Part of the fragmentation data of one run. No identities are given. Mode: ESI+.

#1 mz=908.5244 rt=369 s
-----
908.5186[100]
201.1105[56]
273.1669[45]
873.4821[33]
401.2144[23]
891.4940[22]
183.1005[20]
801.4271[20]
473.2738[19]
874.4935[18]
129.0544[18]
601.3198[15]
255.1562[14]
111.0415[13]
673.3818[13]
641.3156[12]
202.1149[11]
423.2032[11]
101.0578[9]
695.3554[9]
892.4893[9]
474.2842[9]
275.0793[8]
802.4363[7]
491.2749[7]
320.1371[7]
441.2073[6]
495.2600[6]
274.1710[6]
365.1398[5]
675.3798[5]
130.0581[5]
195.1229[5]
402.2212[5]
610.3000[5]
106.0366[4]
-----

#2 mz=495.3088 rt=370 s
-----
273.1682[100]
477.2950[19]
274.1690[16]
265.0818[14]
337.1375[13]
111.0424[10]
201.1109[9]
275.1714[7]
129.0542[7]
493.2881[7]
155.0438[7]
149.1324[5]
320.1339[5]
445.3214[5]
101.0574[5]
265.1234[5]
478.2965[5]
405.2335[4]
235.0927[4]
361.1690[3]
290.1335[3]
351.6842[3]
446.3272[3]
493.7709[3]
215.1683[3]
151.1079[3]
198.0933[3]
261.0948[3]
363.2690[3]
154.0302[3]
197.1514[3]
221.1077[3]
268.0734[3]
355.1826[3]
479.3006[3]
127.1092[3]
-----

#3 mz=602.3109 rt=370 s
-----
201.1114[100]
365.1341[72]
105.0318[29]
366.1376[29]
261.1078[27]
111.0420[26]
129.0548[21]
337.0922[20]
202.1138[17]
367.2515[15]
177.0903[13]
349.2798[12]
368.2462[12]
255.1590[11]
598.3273[11]
204.0217[10]
309.1419[9]
211.0644[9]
260.1658[9]
378.2634[9]
101.0630[8]
321.1092[8]
366.2079[8]
530.2815[8]
566.3376[8]
165.0911[8]
227.1176[8]
231.1714[8]
311.2674[8]
335.2230[8]
383.2056[8]
418.7199[8]
443.2424[8]
455.2539[8]
168.0676[8]
265.1679[8]
-----

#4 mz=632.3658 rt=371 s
-----
632.3613[100]
615.3348[86]
616.3416[55]
337.1038[47]
111.0430[34]
101.0582[30]
129.0558[20]
365.1361[20]
335.1173[18]
629.3979[18]
183.0998[17]
336.1302[15]
319.1875[13]
415.2384[12]
338.1115[11]
369.1967[10]
153.0349[10]
184.1010[10]
273.1809[10]
215.1238[9]
371.2280[9]
245.0706[9]
369.8923[9]
589.7681[9]
133.0818[8]
221.9577[8]
112.0440[8]
245.1443[8]
148.0733[8]
201.1076[8]
309.1174[8]
453.2603[8]
113.0586[8]
141.0956[8]
159.1099[8]
421.2501[8]
-----

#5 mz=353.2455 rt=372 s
-----
131.1059[100]
213.0883[76]
107.0721[15]
351.2113[13]
133.1048[10]
214.0905[10]
332.3172[10]
181.0600[9]
150.0613[9]
123.0236[8]
105.0316[8]
151.1006[8]
113.1262[8]
125.0910[8]
139.0415[8]
245.1516[8]
132.1091[7]
149.0249[7]
259.2092[7]
271.1976[7]
176.1078[7]
194.1221[7]
201.1071[7]
202.1178[7]
215.0909[7]
335.1740[7]
148.9746[7]
313.3016[7]
141.0248[6]
195.1216[6]
263.0839[6]
269.1226[6]
277.1793[6]
281.1921[6]
282.0863[6]
293.2030[6]
-----

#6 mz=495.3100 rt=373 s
-----
273.1688[100]
274.1709[17]
477.2958[14]
337.1373[10]
111.0428[10]
265.0800[7]
478.2999[7]
201.1120[5]
155.0476[4]
405.2370[4]
275.1730[4]
101.0578[3]
295.2029[3]
247.0687[3]
479.3023[3]
129.0540[3]
183.0973[3]
291.1822[2]
349.1647[2]
495.3141[2]
338.1428[2]
493.3171[2]
387.2235[2]
137.0346[2]
-----

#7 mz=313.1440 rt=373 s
-----
149.0224[100]
91.0532[44]
149.0593[21]
177.0896[18]
150.0254[14]
92.0555[8]
105.0323[8]
121.0280[6]
205.0856[5]
111.0467[3]
167.0287[2]
150.0595[2]
-----

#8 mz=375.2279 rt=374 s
-----
375.2255[100]
235.0691[12]
245.1271[4]
177.0859[3]
236.0746[3]
164.0785[2]
261.2169[2]
335.1284[2]
163.0716[2]
298.2391[2]
139.1095[2]
111.1137[2]
354.6771[2]
373.1918[2]
328.1588[2]
225.2160[1]
342.2779[1]
355.2539[1]
261.1334[1]
273.1427[1]
297.2065[1]
137.0956[1]
321.9827[1]
171.0979[1]
175.1488[1]
184.1065[1]
209.1855[1]
355.2831[1]
372.2899[1]
104.9689[1]
263.2262[1]
297.2363[1]
297.2853[1]
372.3667[1]
149.0573[1]
155.0287[1]
-----

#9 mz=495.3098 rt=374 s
-----
273.1685[100]
477.2963[25]
101.0585[14]
274.1709[13]
337.1402[12]
265.0845[9]
111.0436[8]
478.2984[7]
295.2046[6]
177.0913[5]
255.1548[4]
405.2367[4]
493.2758[4]
201.1112[4]
129.0565[3]
155.0476[3]
248.0740[3]
265.1269[3]
301.1323[3]
493.1439[3]
493.2231[3]
401.7120[3]
199.1441[2]
275.1723[2]
437.2057[2]
97.0984[2]
351.2668[2]
238.0964[2]
402.7607[2]
-----

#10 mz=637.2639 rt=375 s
-----
637.2620[100]
337.1042[52]
635.4415[30]
338.1120[22]
177.0894[20]
367.2490[17]
439.3050[14]
345.7440[13]
365.1329[13]
149.0175[12]
621.2785[12]
307.1944[12]
83.8708[11]
107.0873[11]
283.0455[11]
319.8634[11]
243.1634[11]
356.1762[11]
488.2816[11]
541.2198[11]
399.1682[10]
414.3417[10]
635.2743[10]
635.3495[10]
297.1481[10]
418.2928[10]
459.5421[10]
489.2486[10]
619.3968[10]
141.0885[9]
173.1364[9]
274.1589[9]
285.0761[9]
481.7882[9]
102.0658[9]
109.0996[9]
-----

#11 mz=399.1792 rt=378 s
-----
399.1773[100]
177.0896[58]
105.0320[28]
277.1404[6]
178.0942[5]
111.0413[5]
179.0946[4]
100.0771[3]
113.0573[3]
149.1347[3]
221.1438[3]
353.3226[3]
152.1017[3]
205.0793[3]
212.9865[3]
377.1503[3]
180.1034[2]
275.8105[2]
115.0757[2]
397.1026[2]
95.0468[2]
137.1001[2]
195.0660[2]
214.1662[2]
237.1860[2]
332.1757[2]
141.1262[2]
269.2072[2]
124.0148[2]
131.0825[2]
168.0649[2]
175.0159[2]
279.2318[2]
278.1376[2]
299.1652[2]
123.0422[1]
-----

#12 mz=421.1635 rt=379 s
-----
421.1600[100]
341.2662[31]
342.2629[10]
419.1916[5]
419.2655[5]
227.1984[5]
155.1029[4]
194.1148[4]
245.8524[4]
137.0536[4]
201.1579[4]
240.1562[4]
263.2451[4]
352.1951[4]
403.3472[4]
224.1788[4]
302.2143[4]
133.0864[4]
177.0853[4]
280.2294[4]
297.0693[4]
407.3299[4]
165.1191[3]
283.0354[3]
313.2452[3]
343.2729[3]
404.3221[3]
141.0885[3]
143.0173[3]
155.1400[3]
179.0962[3]
219.1263[3]
239.1499[3]
375.2879[3]
383.0829[3]
105.0283[3]
-----

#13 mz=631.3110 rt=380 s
-----
631.3095[100]
337.1031[13]
191.1065[6]
119.0486[5]
509.2782[4]
192.1100[3]
177.1092[3]
295.2253[3]
454.2514[3]
177.0881[2]
321.1093[2]
171.0838[2]
105.0317[2]
338.1095[2]
493.4088[2]
629.4138[2]
222.1208[2]
284.1940[2]
453.2520[2]
168.1115[2]
322.1498[2]
384.2066[2]
112.0420[2]
481.7665[2]
106.0365[2]
273.1701[2]
403.2396[2]
450.2011[2]
216.1202[2]
371.1991[2]
393.1904[2]
510.2792[2]
109.0632[2]
112.0757[2]
113.0438[2]
218.9381[2]
-----

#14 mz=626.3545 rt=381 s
-----
191.1058[100]
177.0910[50]
119.0476[47]
591.3150[33]
401.2174[31]
287.1859[30]
273.1653[27]
415.2317[26]
391.2076[26]
377.1925[24]
609.3283[21]
367.2484[19]
626.3502[19]
111.0411[17]
101.0575[17]
474.2702[16]
402.2208[16]
283.1519[16]
337.1031[15]
592.3105[15]
105.0328[14]
610.3333[14]
201.1127[14]
473.2853[14]
505.2370[13]
487.2881[13]
624.2961[13]
623.2974[12]
273.8398[11]
519.2743[11]
624.4483[11]
145.1245[11]
183.1151[11]
424.4390[10]
437.3478[10]
160.1197[10]
-----

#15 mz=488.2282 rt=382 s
-----
149.0587[100]
177.0902[60]
105.0324[32]
349.1624[31]
150.0627[13]
488.2334[9]
178.0922[7]
123.0428[6]
350.1678[6]
147.0844[4]
151.0591[3]
453.3534[3]
469.3536[3]
166.0709[3]
470.3450[3]
486.3382[3]
323.2646[2]
419.1768[2]
165.1268[2]
341.6602[2]
201.1269[2]
421.1766[2]
-----

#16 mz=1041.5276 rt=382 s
-----
1041.5206[100]
641.3188[14]
1037.5719[10]
201.1109[10]
569.2531[10]
401.2129[9]
695.3622[8]
495.2622[7]
111.0432[7]
623.3073[6]
841.4150[6]
1039.5819[6]
770.3563[6]
273.1671[6]
624.3142[5]
769.3610[5]
823.4069[5]
570.2572[4]
1038.5703[4]
129.0548[4]
423.1969[4]
799.7366[4]
202.1212[4]
895.4637[4]
614.8611[4]
441.2103[3]
771.3665[3]
843.4200[3]
896.4651[3]
105.0337[3]
187.1102[3]
131.0075[3]
378.2324[3]
1036.5581[3]
549.1113[2]
715.9475[2]
-----

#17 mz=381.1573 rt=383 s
-----
381.1550[100]
379.1501[40]
105.0326[15]
275.0791[14]
177.0911[11]
257.0676[11]
185.0116[5]
111.0423[5]
201.1097[4]
361.0896[4]
203.0156[3]
317.1334[3]
239.0565[3]
293.0872[3]
276.0822[3]
106.0365[3]
320.1355[2]
323.1419[2]
147.0324[2]
129.0533[2]
227.0516[2]
221.0316[2]
379.1017[2]
378.2074[2]
279.0677[2]
363.3108[2]
341.1220[2]
347.1343[2]
379.2151[2]
379.2448[2]
112.0423[2]
175.0461[2]
367.1065[2]
211.0702[2]
321.1393[2]
371.1399[2]
-----

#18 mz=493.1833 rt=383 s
-----
493.1812[100]
105.0320[30]
221.1321[19]
491.3195[17]
490.2396[15]
133.1008[14]
191.1787[13]
188.1047[13]
273.1728[12]
106.0406[12]
95.0832[11]
243.1510[11]
256.1868[11]
149.0586[10]
177.0922[10]
355.2575[10]
458.3878[10]
478.2599[10]
486.3224[10]
301.1438[10]
331.1765[10]
332.1867[10]
176.0497[9]
195.1089[9]
265.0740[9]
314.2278[9]
392.7488[9]
177.1117[9]
179.0911[9]
223.1619[9]
337.1304[9]
439.3674[9]
459.2864[9]
112.0840[9]
189.1117[9]
193.1161[9]
-----

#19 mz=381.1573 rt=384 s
-----
379.1505[100]
381.1550[79]
177.0910[16]
275.0803[11]
257.0681[8]
363.3025[7]
347.1329[7]
201.1082[7]
379.2132[6]
214.1168[6]
105.0326[5]
276.0829[5]
379.2419[5]
247.1291[5]
379.2886[4]
352.6952[4]
369.6743[4]
207.1001[4]
374.1641[4]
147.0372[3]
188.0305[3]
317.1386[3]
324.3306[3]
175.8624[3]
223.0965[3]
277.0799[3]
345.1859[3]
139.0063[3]
227.1265[3]
237.1830[3]
239.0575[3]
261.1622[3]
320.1416[3]
111.0822[3]
195.0910[3]
228.1283[3]
-----

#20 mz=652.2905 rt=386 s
-----
177.0897[100]
377.1932[41]
105.0323[19]
178.0923[13]
337.1037[12]
378.1988[9]
338.1080[5]
123.0424[4]
179.0921[4]
106.0360[4]
649.4219[4]
650.4291[3]
635.2488[3]
649.9564[3]
379.2040[2]
137.1374[2]
205.0679[2]
-----

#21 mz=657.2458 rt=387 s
-----
657.2422[100]
105.0326[21]
177.0892[16]
106.0371[4]
178.0919[4]
123.0413[4]
641.4855[3]
365.1294[3]
654.4122[3]
467.3080[2]
380.1989[2]
345.2082[2]
378.1992[2]
639.4390[2]
640.4243[2]
266.1497[2]
453.3373[2]
641.4382[2]
307.1594[1]
199.1243[1]
221.1438[1]
379.2730[1]
429.2156[1]
642.4851[1]
131.0871[1]
165.1267[1]
631.8649[1]
638.4201[1]
111.0780[1]
197.1011[1]
313.1495[1]
407.3238[1]
455.8669[1]
546.5098[1]
636.9491[1]
654.2551[1]
-----

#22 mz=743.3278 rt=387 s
-----
743.3243[100]
105.0336[8]
177.0889[6]
421.1787[5]
178.0911[5]
741.3942[4]
367.1353[4]
111.0449[3]
199.0962[3]
600.3021[3]
201.1097[3]
730.5306[3]
179.0910[3]
399.1674[3]
377.1971[2]
729.5497[2]
163.1222[2]
399.2133[2]
365.1363[2]
547.2584[2]
422.1889[2]
557.3505[2]
378.2032[2]
723.3499[2]
133.1001[2]
740.3721[2]
621.2854[2]
145.0491[2]
361.2443[2]
419.6681[2]
567.2486[2]
725.4629[2]
189.0870[2]
205.1419[2]
599.2726[2]
495.1853[2]
-----

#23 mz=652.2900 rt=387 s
-----
337.1024[100]
177.0897[57]
377.1905[56]
178.0939[22]
338.1038[19]
105.0331[19]
378.2022[12]
353.2031[12]
649.4533[12]
648.9340[12]
279.1720[11]
123.0448[10]
201.1479[9]
223.1520[9]
295.2372[8]
313.1690[8]
381.1377[8]
423.2516[8]
113.0564[8]
197.0927[8]
138.9899[7]
183.2091[7]
325.6925[7]
395.1913[7]
640.9192[7]
123.1175[7]
323.2322[7]
339.0974[7]
351.2553[7]
401.2081[7]
457.3751[7]
549.8753[7]
566.3846[7]
595.3041[7]
615.3488[7]
630.0685[7]
-----

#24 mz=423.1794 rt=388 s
-----
423.1761[100]
177.0896[15]
105.0324[6]
131.1020[3]
420.2802[3]
301.1411[3]
301.1961[2]
407.3331[2]
365.1508[2]
293.1801[2]
119.0833[2]
194.9855[2]
213.1084[2]
105.0703[2]
252.2371[2]
326.1448[2]
354.2376[2]
151.1470[2]
177.1329[2]
205.1505[2]
293.2097[2]
296.2234[2]
302.2107[2]
421.2710[2]
239.1404[2]
287.0229[2]
340.0963[2]
393.0955[2]
97.1022[1]
178.0930[1]
260.9212[1]
318.1837[1]
363.1589[1]
387.2520[1]
96.0881[1]
133.0883[1]
-----

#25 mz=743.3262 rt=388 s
-----
743.3220[100]
483.3656[13]
337.1001[10]
377.1796[10]
105.0306[9]
401.1946[9]
249.1584[8]
177.0867[8]
365.1389[8]
721.3515[8]
727.4895[8]
201.1157[8]
109.0631[8]
123.1132[7]
133.0887[7]
606.3029[7]
620.2807[7]
729.5327[7]
452.5535[7]
367.2585[7]
475.2860[7]
546.4913[7]
741.5045[7]
163.1096[6]
221.1323[6]
253.1947[6]
263.1096[6]
402.1967[6]
277.2155[6]
112.0398[6]
129.0532[6]
283.0788[6]
584.5505[6]
136.1149[6]
146.1033[6]
191.0028[6]
-----

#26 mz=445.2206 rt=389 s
-----
445.2162[100]
443.3285[19]
133.0978[9]
215.0253[9]
221.1409[6]
144.0797[6]
105.0336[5]
178.0947[5]
241.1615[5]
309.0813[5]
318.1907[5]
394.3579[5]
124.9909[5]
201.0338[5]
223.1440[5]
297.2271[5]
327.2336[5]
410.3004[5]
127.1450[5]
143.0836[5]
340.2086[5]
385.3724[5]
177.0882[4]
197.1597[4]
209.1220[4]
239.1589[4]
105.0683[4]
146.0912[4]
168.0984[4]
233.1099[4]
333.2782[4]
419.2446[4]
419.3871[4]
136.9233[4]
149.1372[4]
207.0056[4]
-----

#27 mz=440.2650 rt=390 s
-----
177.0894[100]
105.0323[28]
349.1566[24]
422.3571[18]
133.0876[17]
421.3553[16]
178.0928[12]
438.3108[12]
239.1458[11]
301.1953[11]
211.1346[11]
123.0448[10]
101.0640[9]
144.0749[9]
424.2585[9]
188.0986[8]
227.2373[8]
247.2478[8]
420.3078[8]
153.0742[8]
215.1449[8]
229.1427[8]
417.2628[8]
124.0458[7]
175.1407[7]
271.2630[7]
133.1070[7]
175.0955[7]
290.1639[7]
296.2131[7]
316.1796[7]
329.2940[7]
371.2010[7]
406.7682[7]
127.1473[7]
137.0978[7]
-----

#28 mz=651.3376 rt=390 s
-----
651.3339[100]
337.1025[11]
631.3593[4]
648.3841[3]
338.1043[2]
649.4308[2]
647.3769[2]
613.3499[1]
648.4363[1]
579.2755[1]
648.9336[1]
506.2830[1]
221.1409[1]
630.3620[1]
339.1077[1]
437.2085[1]
633.4416[1]
222.0643[1]
222.1413[1]
421.2294[1]
638.9728[1]
163.1045[1]
367.1822[1]
544.1141[1]
145.1005[1]
301.2195[1]
348.1694[1]
407.2856[1]
471.2765[1]
649.3838[1]
129.0582[1]
201.1083[1]
216.1404[1]
263.0644[1]
266.1615[1]
286.0569[1]
-----

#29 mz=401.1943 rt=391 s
-----
401.1929[100]
399.3080[16]
105.0325[3]
178.0938[2]
307.2559[2]
177.0905[2]
279.1670[2]
319.1170[2]
216.0323[2]
155.1036[2]
229.1293[2]
383.2910[2]
383.3299[2]
399.0621[2]
135.1147[1]
143.1005[1]
167.1045[1]
216.9098[1]
225.0637[1]
283.0955[1]
209.8327[1]
267.1463[1]
273.1738[1]
124.0458[1]
141.0153[1]
236.1644[1]
243.0754[1]
252.1076[1]
255.2297[1]
261.0336[1]
291.2316[1]
295.1533[1]
125.1243[1]
143.1195[1]
239.0912[1]
271.0567[1]
-----

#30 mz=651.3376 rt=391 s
-----
651.3312[100]
337.1019[40]
649.4299[19]
648.9271[15]
338.1102[7]
640.4228[7]
127.1450[6]
184.0714[6]
298.1701[6]
177.1106[5]
155.0994[4]
269.2235[4]
448.1823[4]
289.1352[4]
365.1346[4]
393.0087[4]
178.9979[3]
327.2156[3]
647.3729[3]
133.0869[3]
221.1347[3]
362.7422[3]
381.2774[3]
495.3578[3]
609.0474[3]
232.1304[3]
429.2939[3]
631.3538[3]
126.1360[3]
251.0386[3]
271.2610[3]
276.1573[3]
442.3635[3]
549.8130[3]
243.1508[3]
349.1347[3]
-----

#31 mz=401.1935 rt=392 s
-----
401.1915[100]
399.3077[41]
177.0886[4]
105.0344[3]
275.0812[3]
146.0432[3]
344.2999[3]
244.0973[3]
257.0944[3]
264.1296[3]
149.0619[3]
209.0300[3]
349.7219[3]
399.0701[3]
261.0946[3]
399.1721[3]
129.0487[3]
263.1611[3]
298.1976[3]
309.1976[3]
343.1425[3]
105.0703[2]
135.0777[2]
148.9187[2]
163.0689[2]
221.1365[2]
269.1779[2]
289.1521[2]
344.9421[2]
346.1210[2]
399.3799[2]
364.2888[2]
382.2447[2]
384.2491[2]
398.3006[2]
150.0612[2]
-----

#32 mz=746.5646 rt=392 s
-----
746.5617[100]
401.1931[15]
729.5326[11]
483.3635[10]
730.5433[7]
484.3571[6]
484.3711[5]
184.0700[5]
428.1428[5]
744.5428[4]
177.1092[4]
133.0872[4]
270.8473[4]
315.2928[4]
163.0740[3]
309.1887[3]
402.1937[3]
547.3328[3]
245.1608[3]
427.1463[3]
253.1283[3]
727.5284[3]
95.0851[3]
179.1362[3]
365.1315[3]
605.2557[3]
123.1220[3]
147.0974[3]
304.8049[3]
367.1365[3]
454.5562[3]
595.7457[3]
744.3377[3]
107.0893[3]
134.0698[3]
204.1181[3]
-----

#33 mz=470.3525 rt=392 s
-----
470.3516[100]
461.8365[69]
462.3369[57]
464.3136[50]
468.3905[17]
468.7987[17]
468.2963[16]
464.8127[14]
462.8318[9]
243.1508[9]
453.8251[9]
177.1087[9]
451.2623[9]
453.3154[9]
451.3683[8]
324.0978[8]
217.0943[7]
367.2737[7]
370.7369[7]
461.9786[7]
298.1770[7]
262.1236[7]
441.2979[7]
321.2586[6]
366.1258[6]
461.9316[6]
371.2157[6]
133.0845[6]
159.0880[6]
201.1042[6]
309.7082[6]
374.2332[6]
183.2104[6]
193.1768[6]
327.1617[6]
373.2224[6]
-----

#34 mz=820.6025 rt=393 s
-----
820.5987[100]
804.5776[8]
817.5977[7]
803.5697[5]
818.5884[5]
177.1102[4]
805.5753[4]
441.2687[3]
265.1905[3]
133.0880[3]
818.5490[3]
221.1498[2]
315.2851[2]
321.1981[2]
447.3578[2]
102.0638[2]
271.2597[2]
509.2958[2]
183.0853[2]
301.2656[2]
402.2657[2]
707.2759[2]
265.1443[2]
279.2019[2]
385.1656[2]
645.9473[2]
198.1016[2]
237.1186[2]
240.1130[2]
337.8915[2]
519.2779[2]
621.2665[2]
97.0983[2]
359.3085[2]
393.2374[2]
417.1839[2]
-----

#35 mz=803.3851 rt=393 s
-----
803.3808[100]
163.0745[24]
105.0309[14]
177.0901[8]
481.2448[7]
133.0833[6]
441.2110[6]
201.1096[5]
459.2990[5]
125.0976[5]
301.2665[5]
99.0792[5]
681.3435[4]
585.2632[4]
319.0353[4]
185.1085[4]
694.4387[4]
800.4418[4]
257.2475[4]
357.2989[4]
799.4274[4]
129.0737[4]
363.1822[4]
448.2614[4]
628.1587[4]
683.3604[4]
753.6365[4]
792.5670[4]
801.5364[4]
265.1561[4]
286.1377[4]
402.0704[4]
485.2022[4]
567.8381[4]
682.3495[4]
737.5245[4]
-----

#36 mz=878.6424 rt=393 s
-----
878.6399[100]
861.6006[11]
117.0914[5]
337.1110[5]
862.6072[4]
604.3952[4]
867.4855[4]
743.4485[4]
253.1093[3]
255.2012[3]
352.1801[3]
389.1949[3]
572.1385[3]
625.3267[3]
648.2737[3]
184.0712[3]
397.2453[3]
529.2608[3]
677.4432[3]
95.0851[3]
285.2271[3]
288.0241[3]
297.1823[3]
378.1936[3]
419.2080[3]
488.2506[3]
645.2754[3]
873.0339[3]
159.1124[3]
161.1174[3]
213.1171[3]
363.1552[3]
371.2240[3]
422.2625[3]
437.0690[3]
539.3572[3]
-----

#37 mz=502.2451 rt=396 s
-----
163.0742[100]
177.0897[48]
105.0323[27]
363.1771[25]
164.0779[11]
178.0920[9]
364.1818[9]
406.2511[4]
119.0876[3]
230.1476[3]
499.2334[3]
331.1264[3]
106.0355[3]
441.2603[2]
133.0842[2]
111.0433[2]
-----

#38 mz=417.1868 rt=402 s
-----
417.1845[100]
275.0798[15]
257.0689[14]
105.0321[9]
177.0900[9]
201.1114[5]
111.0440[4]
273.1685[4]
385.1161[3]
379.1026[3]
239.0588[3]
123.0414[2]
415.2841[2]
367.1049[2]
101.0604[2]
323.1158[2]
129.0518[2]
183.1003[2]
341.1250[2]
106.0358[2]
329.1328[2]
293.0932[1]
241.0754[1]
276.0835[1]
347.1373[1]
380.1047[1]
221.0258[1]
129.0218[1]
362.0992[1]
115.0012[1]
178.0947[1]
318.1892[1]
328.1913[1]
369.1286[1]
217.0858[1]
147.0807[1]
-----

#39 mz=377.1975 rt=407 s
-----
377.1951[100]
177.0902[30]
105.0325[13]
195.1209[6]
111.0426[3]
178.0938[3]
183.1007[3]
201.1105[2]
255.1569[2]
129.0535[2]
123.0434[1]
133.0837[1]
106.0351[1]
196.1243[1]
-----

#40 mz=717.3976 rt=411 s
-----
717.3939[100]
495.2561[17]
513.2657[13]
201.1096[6]
496.2605[6]
111.0413[5]
514.2691[5]
423.1958[4]
273.1685[4]
255.1572[3]
129.0516[3]
295.1504[3]
105.0332[3]
101.0574[3]
474.2779[2]
515.2738[2]
697.4291[2]
424.2045[2]
177.0899[2]
538.2499[2]
131.0826[2]
287.0667[2]
442.2070[2]
577.2428[2]
241.1022[2]
305.0726[2]
121.0972[2]
441.2090[2]
137.1304[1]
155.1046[1]
223.0925[1]
202.1154[1]
245.1287[1]
457.7241[1]
678.4084[1]
401.2138[1]
-----

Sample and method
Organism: Homo sapiens
MS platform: maXis
Sample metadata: material: skin swab
Project: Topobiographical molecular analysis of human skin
